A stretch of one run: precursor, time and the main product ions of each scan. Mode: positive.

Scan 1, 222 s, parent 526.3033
89.0593;0.778|133.0883;1.000|147.0383;0.459|151.0599;0.389|180.0541;0.403|197.0820;0.403|209.0464;0.486|210.1165;0.472|221.1189;0.486|232.1291;0.459|232.9710;0.403|233.0318;0.417|233.7815;0.514|240.0930;0.431|243.0660;0.445|251.0754;0.431|265.1484;0.472|279.8126;0.431|287.1384;0.472|299.1225;0.417|396.4446;0.431|411.8945;0.694|414.8061;0.403|443.0429;0.417|468.5163;0.500|480.9500;0.500|492.1429;0.403|498.7459;0.445

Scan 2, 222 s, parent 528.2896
89.0598;0.342|133.0860;0.829|146.0952;0.204|166.0916;0.553|167.0958;0.237|177.1123;0.441|188.0993;0.244|195.1189;0.191|215.0906;0.349|217.0627;0.191|221.0977;0.204|223.0680;0.204|232.1344;0.257|257.8108;0.211|283.2064;0.204|287.1448;0.270|305.1534;0.197|351.1969;0.250|376.9236;0.237|391.1524;0.211|424.2503;0.237|437.2320;0.211|455.5009;0.211|468.2478;0.197|525.9427;0.691|526.2674;0.375|526.6191;0.527|528.2857;1.000

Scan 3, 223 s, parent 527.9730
80.0538;0.141|89.0585;0.751|102.0680;0.152|124.0823;0.132|133.0679;0.128|133.0870;1.000|144.0763;0.137|166.0912;0.425|175.0932;0.167|177.0849;0.101|177.1125;0.630|188.0989;0.084|210.1181;0.181|232.1314;0.181|239.1467;0.104|240.1129;0.097|254.1410;0.123|257.8109;0.156|283.1713;0.110|296.6964;0.084|299.1381;0.101|312.1301;0.097|373.9462;0.086|393.9899;0.086|452.8212;0.099|520.6081;0.090|525.9545;0.251|526.2776;0.293

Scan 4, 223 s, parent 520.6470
80.0525;0.155|81.0560;0.084|87.0428;0.165|89.0579;0.926|102.0694;0.084|131.0769;0.081|133.0851;1.000|142.0904;0.172|146.0997;0.160|155.0961;0.263|160.9932;0.081|164.1000;0.195|166.0896;0.140|168.1072;0.081|175.0079;0.084|175.0841;0.081|177.1116;0.608|199.1258;0.320|221.1194;0.089|221.1367;0.101|251.0736;0.086|254.1472;0.145|274.9560;0.084|283.1781;0.103|311.2300;0.096|322.1818;0.096|438.5259;0.113|455.0556;0.089

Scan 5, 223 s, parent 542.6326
89.0592;0.258|133.0845;0.270|177.1133;0.166|188.1042;0.239|219.0227;0.098|235.7914;0.205|243.1180;0.120|254.1211;0.107|263.2307;0.092|276.1534;0.101|277.0889;0.123|282.0911;0.150|287.1796;0.166|289.1449;0.089|289.1993;0.092|337.1809;0.098|405.1779;0.104|435.1909;0.095|455.0808;0.150|481.0411;0.095|521.1055;0.135|525.2790;0.107|537.7873;0.129|539.3741;0.147|540.5816;0.113|540.6237;0.340|540.9561;0.561|542.6270;1.000

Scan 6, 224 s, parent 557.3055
89.0600;0.238|113.0872;0.060|133.0852;0.134|160.0374;0.064|177.1044;0.112|188.1011;0.066|210.0872;0.074|210.1130;0.124|221.1020;0.068|221.1369;0.062|221.1504;0.076|235.1266;0.070|265.1483;0.102|286.8096;0.066|301.1795;0.062|393.1247;0.078|413.0336;0.064|468.9344;0.066|482.9537;0.096|486.1522;0.072|491.2774;0.068|492.0229;0.070|535.1479;0.074|548.6337;0.076|549.9753;0.090|555.3026;0.142|555.6404;0.222|557.3118;1.000

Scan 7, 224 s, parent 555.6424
80.0517;0.189|89.0591;0.456|119.0887;0.189|133.0855;0.379|148.1112;0.172|166.0894;0.509|177.1184;0.243|180.9802;0.189|188.1015;0.485|191.0703;0.166|198.9706;0.195|201.1071;0.195|232.1293;0.367|235.7947;0.219|254.0729;0.237|301.8405;0.195|320.6793;0.243|323.8310;0.201|359.1097;0.183|471.6594;0.201|488.8216;0.219|491.2653;0.172|504.2730;0.195|510.5854;0.177|535.6387;0.189|544.5654;0.189|548.6940;0.177|555.6348;1.000

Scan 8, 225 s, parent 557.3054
80.0548;0.075|89.0587;0.402|102.0685;0.145|117.0887;0.086|131.0686;0.079|133.0853;0.722|144.0773;0.077|166.0884;0.199|168.0951;0.138|177.1089;0.406|219.1250;0.096|221.1174;0.231|254.1447;0.098|280.8289;0.086|283.1633;0.098|367.8789;0.103|372.0975;0.084|375.9827;0.091|406.0276;0.089|465.0509;0.096|475.1447;0.077|499.8793;0.079|529.0697;0.086|549.9791;0.079|555.3097;0.367|555.6337;0.248|555.6755;0.112|557.3027;1.000

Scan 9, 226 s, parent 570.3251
88.0441;0.347|89.0587;1.000|131.0733;0.297|133.0717;0.398|133.0869;0.415|177.1116;0.678|197.1051;0.322|199.0400;0.458|210.1152;0.263|218.0936;0.263|219.1106;0.263|221.1336;0.398|229.1484;0.305|250.8064;0.288|267.2029;0.271|309.1814;0.330|321.1152;0.339|348.4297;0.339|386.8680;0.263|389.3478;0.271|420.3446;0.322|452.0161;0.288|468.8560;0.280|479.4530;0.288|535.3020;0.432|547.4235;0.407|563.6600;0.280|564.6428;0.441

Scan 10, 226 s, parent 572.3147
89.0602;0.384|102.0694;0.113|124.0799;0.149|133.0866;0.513|144.0770;0.166|146.0932;0.113|155.0989;0.123|166.0918;0.451|177.1089;0.212|188.1043;0.315|243.1514;0.166|254.1455;0.169|276.1603;0.195|278.1052;0.123|279.8195;0.113|323.0435;0.126|323.9723;0.116|325.0479;0.129|363.0703;0.123|363.6584;0.129|364.4172;0.116|406.0878;0.123|554.2872;0.152|569.7524;0.149|569.9813;0.775|570.3126;0.646|570.6313;0.185|572.3120;1.000

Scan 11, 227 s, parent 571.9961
89.0577;0.750|117.0894;0.192|133.0851;1.000|144.0737;0.394|146.0957;0.181|155.0997;0.325|166.0881;0.298|175.0911;0.255|177.1126;0.947|188.1031;0.670|194.0752;0.250|199.1273;0.261|207.7883;0.277|221.1338;0.607|232.1275;0.527|241.0071;0.176|251.7155;0.176|254.1408;0.266|288.1423;0.176|355.2336;0.192|445.9098;0.202|484.5758;0.202|503.2835;0.186|519.4578;0.208|519.5198;0.181|569.3099;0.181|569.9689;0.208|570.3147;0.399

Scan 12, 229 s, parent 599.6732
89.0577;0.586|133.0849;1.000|144.0768;0.651|166.0758;0.242|177.1112;0.798|179.1263;0.212|188.0670;0.167|188.0995;0.389|210.1126;0.308|221.1382;0.914|222.1445;0.187|236.1318;0.177|243.1482;0.202|255.1217;0.197|265.1663;0.177|269.9843;0.167|283.1770;0.283|298.1638;0.167|301.8424;0.192|493.0732;0.172|496.5065;0.202|503.3764;0.202|506.7195;0.323|515.2905;0.177|523.9549;0.207|534.0119;0.167|547.3353;0.182|575.9162;0.167

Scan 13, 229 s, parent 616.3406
89.0587;0.161|133.0817;0.155|166.0916;0.102|227.9184;0.076|232.1272;0.129|235.7951;0.099|245.9376;0.138|248.9798;0.076|254.1427;0.141|269.9322;0.079|288.9261;0.115|311.9471;0.097|324.1768;0.071|329.9539;0.070|331.9474;0.131|437.3288;0.086|455.9921;0.083|475.9875;0.080|540.0073;0.205|572.4793;0.068|582.0548;0.077|609.0051;0.108|609.3503;0.076|614.0045;0.150|614.3385;0.231|614.6270;0.070|614.6816;0.222|616.3414;1.000

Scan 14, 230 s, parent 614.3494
89.0598;0.552|97.0269;0.188|133.0813;0.464|161.1181;0.219|166.0908;0.562|177.1097;0.406|182.0453;0.151|186.0734;0.203|189.0414;0.198|204.0838;0.240|249.8230;0.224|265.1654;0.312|276.1565;0.214|281.2319;0.156|331.1889;0.219|365.2850;0.297|369.2060;0.156|375.1898;0.177|406.6697;0.208|416.0297;0.214|456.1296;0.172|457.8776;0.172|459.1626;0.161|464.9875;0.161|516.5474;0.167|585.9699;0.177|612.6990;0.281|614.3429;1.000

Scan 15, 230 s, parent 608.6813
89.0595;0.546|102.0657;0.232|133.0856;1.000|134.0870;0.140|144.0753;0.191|155.0969;0.140|166.0892;0.138|177.1111;0.679|178.1131;0.105|180.1023;0.168|181.1071;0.097|188.0963;0.217|199.1255;0.196|205.1445;0.097|221.1423;0.365|235.7809;0.122|236.1264;0.125|239.1996;0.094|243.1413;0.179|279.8323;0.097|287.1826;0.107|294.8276;0.166|300.6920;0.097|312.0273;0.117|427.2119;0.110|487.0349;0.097|523.2526;0.097|607.0213;0.166

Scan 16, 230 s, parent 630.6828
89.0587;0.275|133.0854;0.147|134.1023;0.063|155.0526;0.073|161.1275;0.077|166.0872;0.061|177.1102;0.179|183.0928;0.061|210.1126;0.124|221.1325;0.073|251.2462;0.077|353.1888;0.061|376.2144;0.061|471.8643;0.065|493.0787;0.067|503.2903;0.094|517.5181;0.079|539.0327;0.065|553.0925;0.063|565.0861;0.090|604.3388;0.090|623.3524;0.100|627.3108;0.079|628.0542;0.069|628.2513;0.065|628.6724;0.281|629.0173;0.126|630.6807;1.000

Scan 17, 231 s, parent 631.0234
89.0586;0.862|117.0907;0.173|133.0866;1.000|155.1023;0.291|166.0907;0.179|177.1097;0.781|188.1048;0.286|199.1200;0.291|206.0237;0.189|210.1130;0.286|214.0844;0.173|243.1521;0.541|272.8278;0.245|274.1785;0.173|277.8350;0.209|287.1717;0.194|301.8351;0.199|315.1806;0.184|331.1679;0.179|343.1250;0.281|414.9112;0.179|464.7731;0.184|501.2246;0.194|627.9666;0.179|628.6776;0.245|629.0088;0.311|629.2638;0.224|629.3551;0.189

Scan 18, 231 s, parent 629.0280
87.0485;0.087|89.0545;0.256|124.0793;0.087|133.0842;1.000|142.0923;0.118|144.0780;0.151|163.0307;0.087|177.1112;0.238|188.1031;0.141|199.1147;0.097|210.1173;0.246|221.1373;0.108|232.1323;0.120|234.8029;0.085|251.0770;0.169|254.1342;0.085|258.8942;0.085|265.1607;0.203|301.8317;0.097|364.1991;0.115|397.2407;0.085|466.7894;0.087|493.5705;0.085|531.3869;0.103|568.2556;0.100|623.6880;0.118|623.9001;0.087|629.0188;0.297

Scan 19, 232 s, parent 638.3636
80.0550;0.256|87.0413;0.182|89.0576;0.616|102.0665;0.195|117.0920;0.155|131.0681;0.199|133.0852;1.000|177.1103;0.916|188.1049;0.266|190.1207;0.229|199.1280;0.199|204.0680;0.151|207.0530;0.168|214.9518;0.138|219.1189;0.259|221.1311;0.384|235.8141;0.118|243.1511;0.367|254.1412;0.178|265.1570;0.165|353.2075;0.141|364.2222;0.128|419.2198;0.128|486.9745;0.135|509.0553;0.135|552.3329;0.141|574.9653;0.121|636.1129;0.165

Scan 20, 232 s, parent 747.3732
207.1421;0.091|242.1966;0.082|247.1645;0.108|253.1047;0.160|255.0634;0.170|275.0734;0.088|285.0472;0.088|287.9244;0.101|337.2458;0.127|341.1140;0.095|355.2614;1.000|356.1794;0.091|356.2672;0.124|373.2702;0.585|374.2791;0.157|434.0832;0.108|447.6753;0.108|450.0288;0.095|469.5298;0.085|492.1291;0.085|502.8518;0.101|554.2333;0.091|574.0131;0.101|607.0063;0.088|653.3368;0.101|657.5829;0.088|673.5021;0.098|743.6306;0.147

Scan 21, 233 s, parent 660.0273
80.0521;0.128|89.0587;1.000|133.0876;0.380|166.0854;0.132|177.1067;0.310|188.1033;0.124|210.1131;0.252|213.1314;0.124|213.7883;0.132|245.9537;0.128|252.1627;0.128|254.1429;0.132|272.8195;0.136|298.1647;0.229|302.1671;0.136|309.1591;0.136|389.1531;0.155|433.2638;0.136|499.2568;0.140|565.1273;0.174|584.4367;0.128|623.3134;0.209|638.3758;0.159|652.9842;0.132|656.7095;0.151|658.0207;0.260|658.3654;0.260|660.0310;0.895

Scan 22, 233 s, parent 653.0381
80.0541;0.145|87.0319;0.102|87.0458;0.160|89.0585;0.991|102.0696;0.198|113.0489;0.102|133.0848;1.000|144.0748;0.163|146.0945;0.134|155.0989;0.151|166.0835;0.163|175.0942;0.116|177.1121;0.852|188.0659;0.116|190.1174;0.195|199.1228;0.241|219.1141;0.169|221.1357;0.628|254.1467;0.145|265.1620;0.148|276.1568;0.134|287.1728;0.163|309.1785;0.131|313.1154;0.110|337.0942;0.276|372.2325;0.142|472.2581;0.105|475.6503;0.119

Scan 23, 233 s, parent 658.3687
87.0405;0.455|89.0598;1.000|90.0609;0.231|102.0679;0.245|117.0887;0.392|133.0853;0.657|166.0883;0.287|177.1091;0.455|188.0999;0.308|199.1230;0.280|210.1172;0.308|229.1260;0.238|234.1447;0.273|243.1478;0.322|252.1534;0.238|254.1415;0.343|323.1122;0.266|331.1343;0.217|340.2116;0.238|342.1883;0.434|424.5165;0.231|435.0971;0.315|449.9478;0.217|454.4374;0.238|463.3029;0.224|581.2414;0.266|629.3484;0.273|658.3696;0.315

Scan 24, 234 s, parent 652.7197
89.0587;0.569|90.0634;0.086|102.0676;0.295|117.0904;0.088|124.0791;0.106|133.0845;1.000|134.0846;0.136|155.0920;0.157|164.1071;0.134|168.1080;0.194|177.0794;0.082|177.1097;0.877|188.1015;0.118|190.1216;0.162|199.1219;0.202|221.1132;0.106|221.1371;0.422|222.1407;0.093|243.1515;0.306|248.8021;0.108|265.1662;0.220|266.1661;0.090|276.1407;0.127|288.1794;0.088|309.1930;0.140|337.1006;0.291|337.1974;0.080|428.2668;0.091

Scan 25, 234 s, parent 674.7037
86.0892;0.112|87.0465;0.193|89.0567;0.252|118.9948;0.099|120.0874;0.115|126.0659;0.102|133.0820;0.137|155.0997;0.109|165.0909;0.224|166.0845;0.115|177.1103;0.280|188.0990;0.196|261.1302;0.102|314.8585;0.096|355.2727;0.106|384.0333;0.106|526.1085;0.155|578.2104;0.106|595.6657;0.127|614.0289;0.121|631.0299;0.099|649.2755;0.106|650.7017;0.118|671.7277;0.146|672.0648;0.152|672.6843;0.242|673.0497;0.289|674.7054;1.000

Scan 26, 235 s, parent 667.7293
85.8806;0.090|87.0456;0.122|89.0582;0.908|102.0689;0.250|118.0931;0.110|124.0820;0.122|133.0837;1.000|134.0913;0.173|155.0972;0.191|166.0887;0.137|168.1067;0.281|177.1121;0.840|178.1189;0.083|188.1026;0.117|190.1245;0.092|200.1214;0.092|212.1332;0.128|221.1371;0.817|221.9261;0.083|233.7904;0.124|239.0018;0.106|243.1477;0.410|265.1619;0.466|284.1784;0.083|307.1758;0.086|430.2656;0.083|552.8126;0.086|622.0126;0.162

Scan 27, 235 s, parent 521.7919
89.0567;0.503|117.0930;0.434|133.0858;1.000|144.0746;0.611|149.1327;0.206|166.0930;0.434|168.1088;0.229|174.0702;0.257|175.1014;0.229|179.1246;0.189|188.1040;0.583|198.1108;0.223|221.1111;0.389|233.0673;0.263|235.7852;0.223|249.1178;0.223|254.1424;0.566|262.1266;0.206|271.1548;0.309|287.9028;0.194|291.1434;0.206|299.1375;0.211|406.1400;0.189|447.7334;0.223|454.5065;0.200|506.1698;0.343|517.2957;0.229|519.7710;0.349

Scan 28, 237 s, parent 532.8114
80.0539;0.144|87.0450;0.193|89.0576;0.531|102.0666;0.172|124.0797;0.205|131.0708;0.219|133.0854;1.000|144.0763;0.210|146.0929;0.215|155.0992;0.210|163.0257;0.118|166.0897;0.118|177.1105;0.523|188.1006;0.365|190.1150;0.111|199.1275;0.245|207.0536;0.158|210.1198;0.132|221.1371;0.344|235.7920;0.094|243.1207;0.097|243.1770;0.120|251.1382;0.099|254.1425;0.182|279.8215;0.123|393.2039;0.113|397.0468;0.092|503.3105;0.094

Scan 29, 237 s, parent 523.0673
77.8927;0.081|80.0542;0.269|89.0595;0.812|102.0669;0.493|117.0939;0.089|122.0619;0.059|124.0823;0.379|133.0853;1.000|134.0889;0.109|144.0774;0.071|146.0926;0.136|155.0986;0.330|166.0704;0.061|168.1071;0.138|177.1109;0.702|199.1274;0.202|210.1172;0.064|211.1293;0.096|221.1372;0.148|239.1480;0.072|240.1079;0.103|299.1385;0.067|306.1498;0.061|393.2050;0.069|405.1535;0.061|419.0210;0.061|506.3493;0.061|521.5288;0.083

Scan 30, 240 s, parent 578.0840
80.0554;0.158|87.0422;0.070|89.0586;0.553|102.0682;0.178|117.0892;0.073|124.0843;0.101|126.0440;0.061|133.0867;1.000|134.0935;0.065|144.0777;0.179|146.0941;0.152|155.1006;0.154|166.0913;0.419|168.1106;0.101|175.0956;0.113|177.1137;0.411|188.1050;0.182|193.1099;0.137|210.1129;0.073|221.1093;0.074|221.1356;0.192|232.1312;0.166|242.1405;0.088|271.1526;0.072|277.1012;0.080|525.2832;0.065|576.3096;0.135|576.5671;0.121

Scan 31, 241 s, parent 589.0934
80.0566;0.185|89.0598;0.713|102.0686;0.228|124.0821;0.365|131.0647;0.094|133.0874;1.000|144.0762;0.234|146.0955;0.301|155.1001;0.341|166.0897;0.261|168.1119;0.098|175.0962;0.070|177.1135;0.831|188.1060;0.203|189.1111;0.066|196.0856;0.076|199.1259;0.240|207.0588;0.064|221.1416;0.158|232.1303;0.067|239.1489;0.113|265.1649;0.167|343.1687;0.185|465.2327;0.091|580.5919;0.065|587.2874;0.105|587.5770;0.175|589.0853;0.406

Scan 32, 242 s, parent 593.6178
80.0553;0.187|87.0479;0.200|89.0606;0.890|102.0689;0.375|124.0821;0.303|133.0886;1.000|144.0773;0.164|146.0945;0.215|155.1024;0.271|166.0940;0.229|168.1107;0.105|177.1138;0.415|188.1060;0.474|191.7709;0.128|199.1301;0.436|204.0868;0.156|210.1201;0.143|221.1427;0.284|223.1318;0.133|243.1249;0.114|254.1245;0.120|254.1475;0.141|265.1660;0.135|271.1816;0.109|287.1784;0.107|289.1718;0.103|343.1701;0.118|393.2089;0.110

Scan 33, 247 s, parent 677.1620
80.0557;0.228|87.0461;0.128|89.0612;0.670|90.0627;0.098|102.0695;0.232|107.0728;0.067|115.0789;0.057|117.0939;0.111|124.0811;0.251|133.0891;1.000|134.0928;0.091|144.0786;0.069|146.0986;0.247|155.1030;0.255|166.0926;0.078|168.1115;0.187|175.0980;0.071|177.1154;0.655|188.1065;0.142|199.1295;0.192|210.1199;0.081|221.1433;0.353|232.1354;0.110|243.1576;0.204|265.1658;0.122|287.1843;0.075|675.3842;0.078|675.6371;0.068

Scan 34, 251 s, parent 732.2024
80.0562;0.190|87.0455;0.211|89.0610;0.738|102.0693;0.144|113.0603;0.053|117.0930;0.203|124.0823;0.248|133.0883;1.000|134.0907;0.099|144.0796;0.057|146.0958;0.219|155.1009;0.229|166.0949;0.103|168.1110;0.286|175.1014;0.085|177.1151;0.823|178.1179;0.055|188.1095;0.061|190.1249;0.101|199.1299;0.276|210.1192;0.062|212.1392;0.073|219.1238;0.073|221.1424;0.390|243.1566;0.213|265.1678;0.141|309.1991;0.096|730.6813;0.060

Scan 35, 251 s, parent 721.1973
80.0551;0.097|87.0446;0.184|89.0611;0.746|102.0685;0.119|113.0623;0.094|117.0925;0.146|124.0822;0.304|131.0726;0.079|133.0885;1.000|134.0923;0.144|146.0952;0.166|155.1017;0.221|159.1011;0.049|168.1120;0.138|175.1004;0.075|177.1158;0.767|188.1085;0.050|190.1231;0.056|199.1275;0.249|210.1204;0.043|221.1422;0.388|232.1316;0.043|243.1564;0.197|265.1703;0.208|287.1788;0.064|309.1964;0.107|371.2344;0.041|719.6628;0.045

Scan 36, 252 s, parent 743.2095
80.0564;0.081|87.0456;0.164|89.0612;0.754|102.0696;0.187|117.0926;0.142|124.0836;0.263|131.0717;0.082|133.0882;1.000|134.0926;0.048|146.0966;0.158|155.1020;0.220|161.1218;0.049|168.1103;0.216|175.1001;0.075|177.1157;0.729|178.1188;0.079|188.1076;0.051|190.1253;0.166|199.1281;0.243|221.1421;0.448|222.1470;0.061|232.1363;0.054|243.1568;0.291|265.1682;0.217|283.1807;0.064|309.1923;0.098|353.2208;0.076|741.6889;0.084

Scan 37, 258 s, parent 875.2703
80.0526;0.073|87.0428;0.232|89.0586;0.819|102.0679;0.189|117.0895;0.092|124.0819;0.230|131.0697;0.093|133.0849;1.000|134.0886;0.122|146.0922;0.203|155.0984;0.142|161.1160;0.085|168.1058;0.129|177.1111;0.668|190.1173;0.097|199.1229;0.090|212.1329;0.072|221.1384;0.423|232.1259;0.075|243.1519;0.163|265.1648;0.277|283.1715;0.080|287.1761;0.068|309.1917;0.123|371.2312;0.072|397.2408;0.097|441.2683;0.076|873.7516;0.092

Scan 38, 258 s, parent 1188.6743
89.0579;0.101|133.0657;0.027|133.0855;0.168|152.0594;0.030|157.0854;0.035|177.1116;0.064|255.1148;0.028|262.1230;0.035|268.1588;0.041|706.2645;0.029|765.6678;0.028|848.7379;0.034|850.2184;0.031|877.4898;0.033|881.4688;0.032|930.5319;0.034|947.5605;0.041|969.6154;0.032|1002.1212;0.033|1080.6193;0.039|1101.3556;0.027|1162.5590;0.048|1185.3773;0.036|1185.7021;0.068|1186.3556;0.061|1186.6604;0.077|1186.9965;0.232|1188.6746;1.000

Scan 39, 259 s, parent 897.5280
80.0535;0.126|87.0431;0.217|89.0579;0.729|102.0657;0.129|113.0572;0.074|117.0882;0.128|124.0799;0.254|131.0674;0.110|133.0840;1.000|134.0876;0.129|146.0910;0.182|155.0982;0.169|161.1183;0.086|168.1042;0.077|175.0945;0.150|177.1105;0.847|190.1163;0.069|199.1216;0.225|212.1326;0.084|221.1357;0.422|222.1419;0.082|243.1490;0.159|265.1628;0.260|287.1747;0.113|309.1864;0.126|894.7728;0.068|895.7539;0.120|896.0057;0.133

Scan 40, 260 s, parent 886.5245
80.0526;0.182|89.0573;1.000|102.0657;0.148|124.0716;0.145|133.0838;0.944|140.0605;0.106|146.0896;0.109|161.1144;0.112|175.0846;0.140|177.1111;0.707|199.1239;0.254|219.1172;0.190|221.1313;0.207|223.1482;0.109|243.1463;0.291|263.1319;0.115|265.1637;0.388|280.8401;0.112|287.1714;0.262|309.1857;0.162|397.2350;0.131|450.2759;0.129|492.2939;0.112|573.3328;0.131|761.9885;0.193|793.5211;0.115|843.0925;0.112|885.0161;0.176

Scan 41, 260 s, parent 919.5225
87.0416;0.302|89.0584;0.825|90.0602;0.082|102.0679;0.142|117.0884;0.269|124.0787;0.229|131.0704;0.074|133.0851;1.000|134.0865;0.128|146.0917;0.137|166.0848;0.088|168.1059;0.136|175.0931;0.083|177.1116;0.561|199.1244;0.147|219.1165;0.099|221.1376;0.362|243.1485;0.100|265.1600;0.254|287.1734;0.182|309.1903;0.122|310.1906;0.075|315.1980;0.076|485.2956;0.073|916.7933;0.079|917.7744;0.229|918.0207;0.175|919.5127;0.213

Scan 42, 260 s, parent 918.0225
80.0535;0.070|87.0427;0.120|89.0583;0.618|102.0669;0.167|113.0566;0.080|115.0723;0.062|117.0906;0.175|124.0815;0.148|133.0834;1.000|134.0887;0.107|146.0944;0.101|155.0990;0.235|161.1109;0.061|166.0903;0.064|175.0938;0.072|177.1099;0.668|188.1034;0.063|190.1158;0.056|199.1236;0.122|221.1372;0.329|243.1488;0.190|265.1611;0.111|309.1925;0.091|353.2149;0.076|441.2644;0.088|661.3873;0.064|855.5074;0.064|918.0278;0.123

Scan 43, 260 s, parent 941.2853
80.0519;0.118|87.0419;0.193|89.0571;0.674|102.0641;0.100|113.0574;0.125|117.0884;0.192|124.0786;0.161|131.0651;0.142|133.0825;1.000|146.0879;0.101|155.0949;0.142|168.1018;0.139|175.0943;0.121|177.1055;0.680|188.0987;0.101|199.1218;0.197|221.1324;0.436|243.1459;0.125|265.1598;0.234|287.1716;0.136|309.1798;0.118|353.2039;0.113|397.2328;0.088|441.2523;0.121|573.3287;0.088|661.3776;0.088|938.7899;0.094|939.7766;0.169

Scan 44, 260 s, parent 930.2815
80.0527;0.071|87.0414;0.199|89.0572;0.589|102.0643;0.293|113.0565;0.095|117.0879;0.132|124.0788;0.177|131.0660;0.096|132.0717;0.067|133.0822;1.000|155.0970;0.118|166.0879;0.102|168.1035;0.220|177.1075;0.566|199.1175;0.110|212.1320;0.066|221.1336;0.307|243.1466;0.115|250.7962;0.082|251.0695;0.082|265.1592;0.267|331.1871;0.066|441.2564;0.084|538.3156;0.067|664.3633;0.071|927.5038;0.071|927.7634;0.073|928.7560;0.143

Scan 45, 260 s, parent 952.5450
80.0536;0.087|87.0419;0.116|89.0568;0.519|102.0653;0.166|117.0894;0.060|124.0778;0.107|131.0680;0.067|133.0832;1.000|146.0895;0.099|177.1069;0.459|199.0883;0.056|199.1193;0.077|212.1241;0.062|221.1325;0.334|234.1205;0.069|243.1484;0.081|245.1331;0.054|265.1594;0.209|307.1629;0.048|309.1784;0.128|738.7114;0.050|945.4829;0.058|949.5478;0.052|949.7874;0.048|950.0385;0.088|950.5196;0.072|950.7821;0.134|951.0350;0.138

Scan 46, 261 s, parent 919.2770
87.0403;0.178|89.0555;0.447|102.0652;0.130|111.0702;0.135|113.0585;0.060|117.0886;0.174|124.0788;0.257|132.0736;0.069|133.0831;1.000|146.0898;0.116|168.1049;0.100|177.1079;0.414|199.1208;0.127|210.1121;0.058|219.1147;0.075|221.1333;0.210|234.1466;0.065|243.1431;0.170|255.0643;0.060|258.2812;0.059|265.1570;0.136|299.1245;0.082|309.1891;0.135|475.1654;0.072|746.3693;0.059|770.4249;0.060|824.5994;0.066|919.2807;0.077

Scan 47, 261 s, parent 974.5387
80.0532;0.175|87.0416;0.144|89.0565;0.950|113.0561;0.106|117.0840;0.142|124.0778;0.182|133.0807;1.000|144.0727;0.162|146.0890;0.222|161.1128;0.182|175.0883;0.130|177.1053;0.624|199.1164;0.106|210.1106;0.112|212.1282;0.164|219.1114;0.120|221.1311;0.328|243.1412;0.268|265.1570;0.240|283.1576;0.148|309.1780;0.254|397.2250;0.139|479.2179;0.105|806.7572;0.123|972.0220;0.170|972.2970;0.156|972.7780;0.140|973.0270;0.285

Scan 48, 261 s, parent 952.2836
80.0514;0.194|87.0407;0.198|89.0559;1.000|113.0538;0.116|117.0882;0.303|124.0774;0.350|133.0818;0.746|134.0861;0.129|146.0884;0.258|159.0973;0.151|168.1019;0.116|175.0904;0.192|177.1063;0.597|189.0647;0.111|199.1233;0.163|212.1249;0.107|221.1328;0.249|243.1417;0.238|263.1350;0.102|287.1694;0.163|357.2678;0.138|391.1820;0.122|415.2446;0.127|442.4460;0.098|485.2885;0.118|657.3248;0.107|727.9028;0.111|949.4973;0.156

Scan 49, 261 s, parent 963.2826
87.0400;0.351|89.0556;1.000|102.0648;0.176|117.0857;0.143|124.0760;0.186|131.0632;0.117|133.0808;0.769|146.0923;0.109|155.0943;0.273|175.0895;0.222|177.1072;0.800|199.1137;0.230|219.1163;0.117|221.1358;0.234|243.1462;0.117|265.1519;0.428|327.1910;0.103|371.2106;0.105|397.2535;0.200|399.0603;0.097|441.2444;0.091|748.4171;0.089|758.8762;0.127|794.4469;0.119|960.7745;0.194|961.0466;0.113|961.2868;0.160|961.7537;0.125

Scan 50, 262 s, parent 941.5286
80.0524;0.165|89.0558;1.000|102.0619;0.372|117.0879;0.327|124.0706;0.236|127.0699;0.139|133.0804;0.956|144.0698;0.212|161.1171;0.136|177.1050;0.623|199.1207;0.215|212.1272;0.142|221.1303;0.646|234.1396;0.168|243.1226;0.136|262.1335;0.186|265.1540;0.192|287.1677;0.198|309.1759;0.189|357.2601;0.799|358.2682;0.245|516.2798;0.186|540.3645;0.124|691.2635;0.124|729.2582;0.136|757.3881;0.127|776.9283;0.136|940.0134;0.389

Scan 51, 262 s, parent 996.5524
80.0519;0.186|87.0409;0.500|89.0557;0.726|102.0633;0.356|118.0923;0.127|133.0814;1.000|146.0920;0.240|161.1142;0.144|175.0949;0.164|177.1047;0.576|221.1251;0.161|227.1704;0.164|243.1480;0.353|265.1591;0.421|277.0876;0.144|309.1753;0.280|330.7054;0.127|397.2259;0.147|496.2790;0.138|668.0624;0.127|963.5408;0.220|985.2957;0.150|993.5167;0.195|994.0137;0.136|994.0731;0.136|994.2924;0.161|994.7903;0.198|995.0223;0.342

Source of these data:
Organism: Homo sapiens
Mass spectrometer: impact
Study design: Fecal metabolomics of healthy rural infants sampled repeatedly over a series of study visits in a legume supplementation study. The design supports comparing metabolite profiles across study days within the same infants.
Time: day 2
Extract: ethanol-water (9:1)
Material: feces
Clinical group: healthy
Method: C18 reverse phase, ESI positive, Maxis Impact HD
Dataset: Malawi Legume Study
